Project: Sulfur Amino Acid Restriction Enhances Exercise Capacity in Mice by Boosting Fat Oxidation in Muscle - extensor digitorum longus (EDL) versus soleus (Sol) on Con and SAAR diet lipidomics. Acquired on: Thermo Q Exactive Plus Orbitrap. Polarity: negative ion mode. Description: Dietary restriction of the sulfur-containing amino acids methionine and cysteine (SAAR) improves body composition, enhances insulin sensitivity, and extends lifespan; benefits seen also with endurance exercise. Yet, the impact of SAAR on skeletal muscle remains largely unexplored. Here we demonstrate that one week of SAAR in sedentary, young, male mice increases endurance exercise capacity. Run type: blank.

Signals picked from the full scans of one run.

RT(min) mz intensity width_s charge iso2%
16.72 637.590 5.5e4 16 - -
16.72 761.740 3.1e4 8 - -
16.72 260.917 3.1e4 64 - -
16.72 565.520 3.0e4 20 - -
16.72 271.082 2.7e4 17 - -
16.72 213.113 2.7e4 21 - -
16.72 804.293 2.6e4 11 - -
16.72 845.798 2.5e4 14 - -
16.74 255.362 4.1e4 37 - -
16.74 780.709 3.8e4 16 - -
16.74 285.134 3.7e4 64 - -
16.74 403.197 3.6e4 44 - -
16.74 331.140 3.6e4 189 - -
16.74 537.489 3.5e4 67 - -
16.74 283.118 3.4e4 17 - -
16.74 256.913 3.0e4 27 - -
16.74 681.981 2.7e4 14 - -
16.74 313.175 2.5e4 13 - -
16.74 242.997 2.5e4 16 - -
16.74 387.026 2.4e4 10 - -
16.76 847.816 4.1e4 50 - -
16.76 251.129 2.8e4 11 - -
16.76 341.206 2.8e4 17 - -
16.79 325.165 4.1e4 64 - -
16.79 291.989 2.9e4 10 - -
16.81 283.414 3.7e4 47 - -
16.81 382.131 2.7e4 14 - -
16.84 683.597 5.5e4 10 - -
16.84 331.176 3.2e4 42 - -
16.84 675.989 2.8e4 13 - -
16.86 729.529 4.1e4 14 - -
16.86 503.229 4.1e4 91 - -
16.86 468.282 3.5e4 11 - -
16.86 362.906 3.1e4 10 - -
16.86 231.124 3.0e4 18 - -
16.86 343.140 3.0e4 17 - -
16.86 714.622 2.7e4 8 - -
16.88 738.670 5.4e4 16 - -
16.88 313.129 2.8e4 17 - -
16.91 297.135 2.8e4 14 - -
16.93 712.648 4.2e4 23 - -
16.95 733.623 5.3e4 13 - -
16.98 832.559 3.6e4 34 - -
16.98 441.263 3.3e4 34 - -
16.98 240.871 3.0e4 33 - -
16.98 242.961 2.8e4 8 - -
16.98 256.913 2.6e4 11 - -
17.00 521.530 5.0e4 41 - -
17.00 217.108 3.6e4 8 - -
17.00 662.970 3.0e4 34 - -
17.00 691.963 2.6e4 13 - -
17.00 227.973 2.5e4 7 - -
17.02 255.124 3.8e4 33 - -
17.07 991.812 3.9e4 13 - -
17.07 763.273 3.3e4 31 - -
17.07 978.798 3.2e4 14 - -
17.07 800.569 3.1e4 18 - -
17.07 835.507 2.9e4 27 - -
17.07 719.345 2.5e4 10 - -
17.10 229.108 4.2e4 68 - -
17.10 814.602 3.8e4 34 - -
17.10 872.627 3.7e4 40 - -
17.10 696.507 3.3e4 16 - -
17.12 720.354 3.6e4 14 - -
17.12 686.569 3.5e4 23 - -
17.12 225.113 2.7e4 7 - -
17.14 211.098 3.2e4 18 - -
17.14 327.145 3.1e4 40 - -
17.14 241.181 2.9e4 13 - -
17.14 213.113 2.7e4 9 - -
17.14 276.932 2.5e4 9 - -
17.17 752.677 5.2e4 10 1 -
17.17 311.223 3.6e4 10 - -
17.17 757.646 3.2e4 13 - -
17.19 682.637 5.6e4 10 - -
17.19 310.177 2.9e4 17 - -
17.21 475.452 5.3e4 14 - -
17.21 341.966 3.4e4 33 - -
17.24 259.082 3.3e4 17 - -
17.24 415.234 3.2e4 18 - -
17.24 235.974 3.2e4 23 - -
17.24 404.104 3.1e4 20 - -
17.24 207.031 2.7e4 20 - -
17.24 285.008 2.5e4 21 - -
17.26 204.904 5.0e4 115 - -
17.26 357.156 4.1e4 27 - -
17.26 283.119 3.9e4 20 - -
17.26 341.206 3.3e4 17 - -
17.26 313.175 2.9e4 24 - -
17.26 253.827 2.9e4 30 - -
17.26 343.140 2.5e4 13 - -
17.28 856.425 4.0e4 7 - -
17.28 269.103 2.8e4 11 - -
17.31 694.637 3.7e4 8 - -
17.33 501.468 3.8e4 10 - -
17.33 258.819 3.4e4 13 - -
17.33 297.135 2.6e4 8 - -
17.35 371.124 3.3e4 31 - -
17.38 463.452 5.3e4 7 - -
17.38 796.705 4.2e4 10 - -
